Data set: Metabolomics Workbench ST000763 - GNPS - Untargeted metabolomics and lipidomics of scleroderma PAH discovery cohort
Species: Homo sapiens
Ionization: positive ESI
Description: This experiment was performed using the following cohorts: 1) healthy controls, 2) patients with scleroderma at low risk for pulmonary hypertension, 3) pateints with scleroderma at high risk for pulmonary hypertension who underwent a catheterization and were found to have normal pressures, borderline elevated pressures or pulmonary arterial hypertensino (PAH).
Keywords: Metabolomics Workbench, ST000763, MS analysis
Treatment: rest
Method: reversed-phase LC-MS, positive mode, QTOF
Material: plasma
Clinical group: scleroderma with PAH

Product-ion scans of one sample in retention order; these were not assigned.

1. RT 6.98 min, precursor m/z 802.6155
184.0732:97 185.0766:15 186.0777:5 219.1755:10 361.2712:5 442.3114:6 661.5560:7 744.5878:100 768.5944:6 769.5798:7 770.6039:6 774.5986:9 775.6042:6 786.6090:6 792.5902:5

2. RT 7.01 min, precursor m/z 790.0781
184.0744:100 185.0759:24 186.0741:7 605.5477:73 649.5149:6 651.5563:7 708.5057:8 709.5214:7 731.4980:7 732.6027:5 744.5730:9 745.5820:14 746.6058:44 748.6148:5 761.5881:4 766.5096:9 766.5689:16 766.6444:11 767.5608:14 767.5857:8 767.6393:6 768.5778:23 768.6046:9 769.5901:5 769.6116:5 771.6175:4 776.5270:6 790.0809:41

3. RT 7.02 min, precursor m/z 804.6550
184.0739:13 746.6057:100 804.6498:42

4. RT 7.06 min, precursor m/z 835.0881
146.9815:14 184.0738:38 629.5530:12 630.5568:11 651.5317:95 652.5348:50 762.5912:5 775.5262:100 776.5289:75 812.6030:6 835.0869:22

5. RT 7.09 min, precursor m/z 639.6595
88.1132:100 264.2674:32 282.2767:5 516.5165:10 534.5244:99 552.5377:41

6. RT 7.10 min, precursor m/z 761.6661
184.0729:100 185.0758:33 186.0774:13 743.6302:6

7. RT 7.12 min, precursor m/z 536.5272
252.2689:2 253.2730:3 254.2775:2 264.2664:14 265.2732:26 266.2759:12 282.2834:2 283.2866:4 284.2842:2 506.5157:2 518.5249:8 536.5312:100

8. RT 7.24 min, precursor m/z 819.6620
579.5341:100 657.6259:6 720.5512:79 759.5049:15 760.5289:4

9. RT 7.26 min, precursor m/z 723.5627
580.5321:28 581.5406:22 582.5435:100 723.5617:91

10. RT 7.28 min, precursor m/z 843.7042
184.0739:26 681.6152:6 784.5261:6 785.5782:5 785.6526:100 787.6010:8

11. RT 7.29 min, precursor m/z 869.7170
184.0737:16 811.6670:100

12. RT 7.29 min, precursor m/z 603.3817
88.0783:35 88.1124:100 89.0791:9 89.1153:18 585.5790:34

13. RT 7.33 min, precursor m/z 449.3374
59.0632:76 350.3448:22 419.3114:8 449.3394:100

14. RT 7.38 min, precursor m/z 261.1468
82.9992:8 98.9773:100 99.9815:37 140.0016:16 141.0076:46 141.0353:8 141.0427:15 142.0445:4 158.9922:11 159.0335:23 159.9988:29 160.0377:16 174.1149:10 177.0794:5 178.0625:14 200.0546:10 201.0171:12 201.0628:24 220.0913:8 226.1598:6 244.1254:8

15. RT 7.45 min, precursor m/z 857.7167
184.0728:16 799.6626:100 857.7087:31

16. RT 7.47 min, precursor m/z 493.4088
100.1106:25 101.1144:11 102.1284:91 103.0840:11 103.0960:4 103.1311:21 420.2458:18 476.2910:10 476.3062:6 476.3214:5 493.4022:100

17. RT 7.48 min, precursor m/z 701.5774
59.0646:9 184.0735:13 581.5373:11 603.4929:1 603.5330:15 616.4985:5 701.5759:100

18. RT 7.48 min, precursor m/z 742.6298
83.0893:3 100.1141:38 120.9659:3 164.0085:6 184.0750:27 337.2566:4 337.2745:17 339.2868:4 351.3008:3 352.3599:11 406.3075:14 502.3213:4 579.5139:2 579.5363:4 601.5168:22 601.5574:16 627.5362:17 638.4636:10 683.5130:4 689.5067:7 697.4754:4 699.4751:13 699.4941:2 699.5142:8 707.4969:4 725.5116:6 725.5229:2 742.6366:100

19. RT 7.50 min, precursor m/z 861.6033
184.0715:5 664.6227:4 678.5271:8 682.6330:10 762.6000:4 774.6346:13 802.5264:2 802.5557:3 802.5963:2 802.6470:4 803.6348:32 819.1425:1 821.6404:3 821.6718:2 822.6494:4 830.6249:3 844.6859:6 861.6060:100

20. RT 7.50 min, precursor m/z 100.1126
55.0580:100 83.0880:70 100.1145:65

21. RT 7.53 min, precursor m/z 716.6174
83.0883:2 100.1133:20 337.2790:2 369.3618:3 385.0173:4 575.5184:3 601.5234:2 609.2468:2 615.4994:3 698.5920:3 716.6125:100

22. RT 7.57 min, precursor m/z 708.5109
439.2035:3 495.2654:15 551.3290:21 607.3918:32 663.4546:67 667.2408:3 708.5105:100

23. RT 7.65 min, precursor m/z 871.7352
184.0733:17 813.6838:100 871.7332:14

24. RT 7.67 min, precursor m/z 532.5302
89.0581:5 143.0153:22 151.0968:39 319.2815:6 329.2159:28 333.2988:7 347.3122:5 515.3506:7 515.4118:100 532.5323:77

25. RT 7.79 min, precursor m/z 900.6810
184.0736:12 813.6826:33 841.5957:2 842.6576:4 900.6793:100

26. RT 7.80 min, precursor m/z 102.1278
58.0686:9 60.0482:51 60.0847:30 74.0996:6 102.1294:100

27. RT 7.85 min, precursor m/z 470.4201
83.0852:2 88.1142:8 100.1135:41 102.1289:2 383.2365:2 411.2673:3 411.3097:3 420.3153:16 426.3315:2 435.4448:6 440.3262:7 453.3422:4 453.4628:3 470.4164:100

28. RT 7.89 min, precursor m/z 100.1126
55.0577:100 83.0877:81 100.1145:74

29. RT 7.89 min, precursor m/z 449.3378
59.0635:68 350.3399:13 411.3138:3 420.3174:6 428.8101:3 449.3404:100

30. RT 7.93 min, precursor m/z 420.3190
88.1133:3 129.0138:2 149.0259:3 162.9454:15 184.0751:2 185.0865:1 222.0169:6 250.2547:2 264.2698:8 268.9756:4 282.9555:2 284.9640:2 297.0045:2 301.2119:2 313.0031:8 313.0223:2 325.0456:10 329.1676:4 361.2191:9 385.1340:2 385.3501:2 403.1868:2 403.2289:4 403.3540:1 406.3372:2 411.2910:1 411.3144:22 420.3188:100

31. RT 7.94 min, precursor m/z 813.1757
184.0740:100 632.6185:7 640.6043:6 641.5845:4 641.6082:5 764.5908:14 765.5931:13 794.6886:6 795.6832:13 801.6588:12 801.6864:47 802.6863:62 813.1798:31

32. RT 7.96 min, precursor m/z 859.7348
184.0735:17 801.6858:100

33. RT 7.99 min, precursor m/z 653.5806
59.0632:32 60.0648:2 88.1137:9 184.0725:1 236.2366:5 355.3075:3 379.2889:2 380.2722:2 554.5638:3 576.5708:7 577.5920:3 600.6095:2 605.5955:3 617.6013:3 635.6057:3 651.5446:2 653.5773:100

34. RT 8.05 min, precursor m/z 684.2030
147.0648:2 207.0330:3 221.0829:3 266.9993:3 281.0525:2 324.9895:1 341.0179:16 355.0693:9 400.9807:2 429.0870:23 684.2033:100

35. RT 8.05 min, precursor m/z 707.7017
88.1135:23 262.2531:6 584.5771:3 590.5887:3 602.5822:32 608.5891:1 620.5975:12 707.6972:100

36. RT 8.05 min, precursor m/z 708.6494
88.0761:20 88.1139:100 89.1171:6 100.1141:4 262.2543:7 263.2570:5 585.5851:4 591.5867:5 602.5771:6 603.5882:54 621.6022:22 663.4497:11

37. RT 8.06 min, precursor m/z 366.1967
88.1126:28 201.0438:7 265.1675:8 279.0930:100 282.1851:4 324.1963:10 331.2374:5 366.1994:18

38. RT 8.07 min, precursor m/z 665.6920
88.1131:17 262.2531:17 337.2739:8 338.2762:6 339.2901:21 340.2930:22 365.3076:24 366.3094:28 367.3214:11 368.3243:7 566.5680:5 578.5834:14 584.5850:5 602.5871:62 620.5970:35 630.5527:100 647.6144:9 648.5610:29 665.6868:51

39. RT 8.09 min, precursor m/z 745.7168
262.2537:13 264.2691:6 610.5898:10 628.6028:100 646.6132:34 745.7200:29

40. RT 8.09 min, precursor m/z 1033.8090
413.2662:33 642.5801:11 643.5286:100 1033.8064:60

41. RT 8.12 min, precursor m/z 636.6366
59.0636:8 88.1144:7 100.1139:8 250.2538:10 264.2665:35 282.2771:12 337.2703:4 339.2851:15 368.3896:5 537.5346:12 601.5015:21 601.5273:21 601.5828:6 618.5718:4 618.6142:100 618.6383:13 619.5200:10 619.5656:12 619.6588:6

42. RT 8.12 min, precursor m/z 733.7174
88.1122:13 133.0819:3 165.0933:2 184.0737:12 250.2538:10 262.2512:2 264.2686:6 313.2781:4 314.2932:5 610.5978:3 616.5975:22 616.6146:4 628.5975:36 634.5809:7 634.6163:17 733.7110:100

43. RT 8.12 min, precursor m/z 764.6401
184.0775:4 306.2826:8 361.2707:7 413.2765:6 465.3544:11 467.3672:12 491.3730:16 575.5012:12 579.5336:100 647.6060:12 665.5654:4

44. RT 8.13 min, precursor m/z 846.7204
100.1140:21 184.0739:88 340.2981:14 529.8602:12 547.3911:47 603.5345:14 637.3679:16 661.6005:15 661.6268:17 662.5289:13 759.5682:21 759.5937:25 759.6184:18 787.6117:16 788.5460:15 788.6074:100 788.6439:49 788.6708:23 788.6938:20 795.6105:29 811.6638:22 811.6957:34 829.6881:22 829.7142:11 837.6445:19 837.6812:65 838.6651:59 839.7043:26

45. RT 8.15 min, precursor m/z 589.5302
59.0633:27 589.5281:100

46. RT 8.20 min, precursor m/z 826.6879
184.0735:36 436.3400:5 654.6163:10 778.6055:25 815.6972:100 816.6983:6

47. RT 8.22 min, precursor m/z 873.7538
184.0727:15 815.6993:100 873.7462:26

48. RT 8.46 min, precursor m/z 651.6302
264.2650:8 265.2699:16 266.2756:10 284.2892:4 564.4181:8 615.6151:9 633.6281:100 651.6334:54

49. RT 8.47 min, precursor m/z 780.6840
100.1132:7 184.0713:1 222.0468:1 432.3548:1 463.2907:1 474.3353:1 475.3307:1 597.4879:2 720.5819:11 721.4827:2 721.5773:1 727.6166:1 745.6228:6 780.6864:100

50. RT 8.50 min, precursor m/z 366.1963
88.1131:36 201.0501:9 223.1098:6 279.0934:100 331.2448:8 349.2845:10

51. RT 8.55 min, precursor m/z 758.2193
147.0651:1 184.0734:17 207.0336:1 221.0849:2 281.0510:12 282.2794:1 326.9598:1 326.9788:1 341.0188:5 355.0716:4 369.1162:1 415.0376:5 429.0875:6 503.1060:9 741.1903:1 741.5363:1 758.2181:100
